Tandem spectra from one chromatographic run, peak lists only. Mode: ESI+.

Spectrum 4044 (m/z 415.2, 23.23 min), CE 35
329.3 (6), 371.3 (100)

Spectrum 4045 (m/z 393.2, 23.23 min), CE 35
127.1 (15), 145.0 (54), 231.3 (3), 338.8 (2), 339.4 (7), 357.1 (33), 375.0 (100), 376.2 (6), 384.3 (3)

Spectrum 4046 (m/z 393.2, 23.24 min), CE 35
127.0 (28), 145.0 (91), 146.0 (14), 147.1 (9), 249.2 (9), 273.2 (9), 274.2 (13), 298.4 (10), 307.1 (9), 309.3 (7), 316.2 (24), 331.1 (13), 333.1 (14), 335.2 (7), 341.1 (9), 349.0 (14), 356.7 (16), 358.2 (14), 359.1 (36), 363.1 (18), 367.1 (10), 373.9 (9), 375.0 (54), 376.2 (59), 377.2 (100), 378.5 (12), 385.5 (27), 386.5 (13)

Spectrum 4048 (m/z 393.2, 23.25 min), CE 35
127.1 (33), 145.1 (100), 149.1 (4), 187.1 (3), 231.1 (6), 249.2 (3), 339.1 (10), 357.1 (41), 375.0 (65)

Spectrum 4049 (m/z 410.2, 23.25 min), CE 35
375.2 (3), 392.9 (100)

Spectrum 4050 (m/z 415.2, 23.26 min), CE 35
227.1 (2), 329.4 (6), 371.3 (100)

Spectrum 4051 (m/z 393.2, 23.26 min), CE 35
127.2 (8), 128.0 (7), 144.9 (25), 146.1 (33), 196.1 (5), 232.1 (5), 273.2 (47), 281.3 (5), 305.2 (7), 312.9 (5), 317.3 (6), 329.5 (6), 334.3 (6), 349.0 (8), 351.3 (6), 352.3 (6), 356.4 (5), 358.0 (31), 362.2 (6), 370.5 (6), 373.3 (6), 374.4 (11), 376.0 (100), 377.6 (8), 378.5 (9), 379.9 (5), 384.6 (9), 385.2 (8)

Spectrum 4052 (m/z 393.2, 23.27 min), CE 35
127.1 (18), 145.0 (64), 146.0 (6), 147.0 (10), 231.2 (6), 233.1 (5), 249.0 (4), 251.1 (4), 274.3 (7), 293.4 (3), 307.3 (5), 309.4 (4), 316.1 (7), 317.3 (4), 331.2 (4), 341.2 (3), 349.1 (3), 356.8 (8), 357.7 (4), 358.4 (5), 359.1 (26), 363.3 (6), 374.5 (6), 375.2 (25), 377.0 (100), 378.4 (6), 385.1 (5), 386.1 (5)

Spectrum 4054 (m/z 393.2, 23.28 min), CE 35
127.1 (32), 145.0 (100), 149.1 (12), 150.1 (3), 167.0 (3), 187.1 (4), 231.1 (7), 249.1 (4), 271.3 (2), 279.0 (5), 339.2 (10), 356.5 (4), 357.1 (36), 372.5 (2), 374.9 (58)

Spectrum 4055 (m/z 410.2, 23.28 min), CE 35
357.1 (2), 374.9 (4), 392.4 (15), 393.0 (100)

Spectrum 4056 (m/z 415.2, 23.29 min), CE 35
329.3 (6), 371.3 (100)

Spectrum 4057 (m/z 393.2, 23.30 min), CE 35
128.2 (9), 144.4 (10), 145.1 (45), 146.0 (27), 228.3 (14), 273.2 (54), 281.3 (24), 305.2 (11), 308.3 (9), 316.0 (11), 331.2 (12), 336.3 (10), 338.5 (10), 347.3 (9), 348.3 (17), 349.2 (24), 350.2 (9), 358.1 (46), 370.0 (22), 373.3 (18), 374.3 (21), 375.5 (60), 376.2 (100), 377.2 (28), 378.4 (17), 379.2 (14), 384.0 (18), 385.1 (31)

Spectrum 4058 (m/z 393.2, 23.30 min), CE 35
127.1 (13), 145.0 (44), 146.0 (9), 147.0 (10), 231.1 (7), 233.2 (9), 249.1 (7), 307.3 (17), 319.3 (8), 336.3 (7), 348.9 (18), 350.6 (7), 356.2 (7), 357.1 (12), 358.3 (12), 359.2 (21), 362.7 (8), 367.0 (7), 370.2 (7), 372.7 (7), 374.3 (16), 375.3 (21), 376.5 (52), 377.2 (100), 378.4 (10), 379.4 (7), 385.3 (22), 386.3 (7)

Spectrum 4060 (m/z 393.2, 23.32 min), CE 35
127.0 (29), 145.1 (100), 149.0 (32), 150.1 (7), 167.0 (5), 168.0 (2), 187.2 (4), 227.1 (5), 231.1 (8), 249.1 (5), 260.5 (4), 261.8 (3), 271.2 (4), 279.1 (8), 280.1 (6), 303.2 (3), 305.1 (2), 329.1 (2), 339.2 (9), 346.4 (2), 347.2 (3), 357.0 (41), 371.4 (5), 372.4 (9), 374.5 (13), 375.1 (65), 376.1 (3), 384.0 (5)

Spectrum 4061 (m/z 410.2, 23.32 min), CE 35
145.1 (3), 357.0 (3), 375.1 (4), 390.2 (3), 392.5 (29), 393.1 (100), 394.1 (5)

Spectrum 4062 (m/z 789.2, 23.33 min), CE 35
255.2 (13), 257.1 (100), 258.2 (4), 264.1 (6), 339.1 (2), 355.1 (3), 356.4 (2), 357.2 (17), 432.5 (4), 433.2 (22), 435.3 (3)

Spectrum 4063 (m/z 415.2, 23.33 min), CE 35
227.2 (2), 329.3 (6), 353.2 (2), 371.2 (100), 397.2 (5)

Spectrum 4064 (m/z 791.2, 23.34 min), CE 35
255.2 (6), 256.1 (2), 257.2 (100), 258.2 (14), 259.2 (7), 264.2 (7), 339.0 (2), 357.2 (15), 358.2 (3), 359.2 (7), 433.2 (14), 434.3 (5), 435.2 (14)

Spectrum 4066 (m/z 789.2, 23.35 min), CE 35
255.1 (25), 256.3 (5), 257.2 (100), 258.2 (13), 259.2 (3), 262.1 (4), 264.2 (5), 339.2 (2), 355.2 (8), 357.1 (20), 431.2 (5), 433.1 (26), 434.1 (6), 435.1 (3)

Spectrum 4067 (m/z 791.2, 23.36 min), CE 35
255.1 (6), 257.2 (100), 258.2 (11), 259.2 (7), 264.1 (6), 339.1 (2), 357.1 (16), 358.4 (4), 359.3 (7), 433.2 (12), 434.2 (4), 435.1 (15)

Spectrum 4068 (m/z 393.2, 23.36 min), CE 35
127.1 (21), 145.1 (67), 149.0 (21), 150.1 (13), 167.2 (5), 199.2 (5), 227.2 (10), 231.2 (6), 271.0 (4), 279.3 (6), 280.2 (10), 303.3 (4), 307.2 (7), 329.2 (4), 339.0 (10), 347.2 (7), 348.5 (5), 351.4 (4), 357.1 (36), 361.0 (9), 362.0 (4), 372.2 (7), 373.3 (7), 375.0 (100), 377.3 (9), 382.6 (5), 384.1 (30), 384.9 (4)

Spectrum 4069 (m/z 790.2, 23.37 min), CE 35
255.2 (11), 256.2 (12), 257.1 (100), 258.1 (64), 259.2 (4), 264.1 (8), 265.1 (3), 303.1 (2), 339.2 (2), 355.1 (3), 356.6 (4), 357.2 (18), 358.2 (12), 432.3 (3), 433.2 (18), 434.3 (28), 436.2 (4), 705.3 (9), 758.3 (2)

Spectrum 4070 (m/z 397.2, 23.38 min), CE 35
121.1 (31), 127.1 (18), 129.0 (10), 147.1 (7), 149.1 (81), 167.1 (16), 191.2 (8), 213.2 (8), 215.2 (7), 231.0 (50), 233.0 (11), 249.0 (29), 251.2 (8), 257.2 (21), 275.2 (10), 293.2 (10), 308.4 (10), 336.5 (6), 337.3 (8), 351.3 (11), 353.4 (8), 355.2 (15), 356.2 (6), 361.2 (15), 365.1 (10), 376.3 (23), 377.1 (63), 379.0 (100)

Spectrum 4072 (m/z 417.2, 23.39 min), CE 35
121.1 (17), 127.0 (12), 149.1 (39), 151.2 (9), 167.1 (22), 169.1 (48), 211.1 (9), 213.1 (24), 215.3 (15), 229.2 (13), 231.2 (20), 233.2 (22), 239.1 (11), 257.2 (43), 259.2 (8), 275.2 (16), 277.3 (14), 355.3 (9), 361.3 (9), 371.3 (86), 372.3 (14), 373.4 (22), 379.2 (15), 380.5 (9), 381.1 (14), 397.1 (100), 398.3 (20), 399.2 (39)

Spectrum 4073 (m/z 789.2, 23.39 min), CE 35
255.2 (14), 257.1 (100), 258.1 (3), 264.1 (5), 275.2 (2), 339.3 (2), 355.2 (5), 356.6 (3), 357.3 (18), 433.1 (22), 435.3 (3)

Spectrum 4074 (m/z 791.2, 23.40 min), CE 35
255.2 (5), 257.1 (100), 258.2 (10), 259.2 (9), 264.2 (6), 339.1 (3), 357.1 (14), 359.2 (9), 433.1 (12), 434.2 (5), 435.2 (18)

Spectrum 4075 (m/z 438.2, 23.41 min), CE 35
135.2 (13), 137.2 (6), 145.1 (2), 155.2 (13), 225.1 (2), 231.1 (17), 248.5 (12), 249.1 (100), 251.0 (5), 261.1 (3), 266.7 (6), 279.2 (4), 299.2 (3), 317.1 (9), 349.4 (2), 365.2 (7), 383.2 (29), 385.3 (5), 392.4 (4), 393.3 (3), 400.5 (4), 401.1 (43), 402.1 (3), 403.2 (36), 418.0 (12), 419.3 (5), 420.2 (10), 420.9 (10)

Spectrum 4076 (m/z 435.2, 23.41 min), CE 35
187.2 (7), 257.1 (11), 267.2 (4), 287.2 (5), 290.2 (4), 329.3 (5), 335.2 (4), 349.2 (8), 353.8 (8), 357.3 (4), 371.0 (5), 372.1 (4), 374.1 (4), 381.3 (8), 387.4 (4), 389.2 (18), 390.5 (31), 391.4 (83), 398.6 (5), 399.2 (8), 403.2 (10), 414.3 (6), 415.3 (15), 417.1 (100), 418.0 (4), 419.1 (5), 425.8 (16), 426.7 (5)

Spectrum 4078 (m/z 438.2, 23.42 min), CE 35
135.1 (9), 137.2 (3), 155.2 (11), 231.0 (10), 249.0 (100), 250.1 (3), 251.1 (4), 267.0 (4), 284.2 (2), 317.1 (5), 365.2 (3), 367.0 (2), 383.1 (17), 385.2 (5), 391.1 (2), 392.3 (4), 393.2 (3), 401.1 (26), 402.4 (7), 403.2 (30), 417.5 (3), 418.3 (5), 419.2 (8), 420.0 (5), 420.8 (11)

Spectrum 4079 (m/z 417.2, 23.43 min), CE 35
121.1 (17), 127.1 (10), 149.1 (36), 151.2 (6), 167.0 (17), 169.2 (53), 187.2 (6), 191.2 (10), 211.2 (10), 213.1 (19), 215.1 (16), 229.2 (12), 231.1 (18), 233.2 (18), 239.3 (12), 257.2 (28), 259.2 (9), 275.1 (13), 277.2 (16), 293.2 (7), 333.3 (7), 355.2 (8), 361.1 (11), 373.4 (16), 379.2 (17), 381.2 (11), 397.1 (100), 399.2 (40)

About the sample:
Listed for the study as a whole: Medicago truncatula, blank sample
MS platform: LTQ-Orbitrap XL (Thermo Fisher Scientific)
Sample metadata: treatment: 18O-labeled; tissue: shoot; organism: Medicago truncatula; cultivar: Jemalong A17
Data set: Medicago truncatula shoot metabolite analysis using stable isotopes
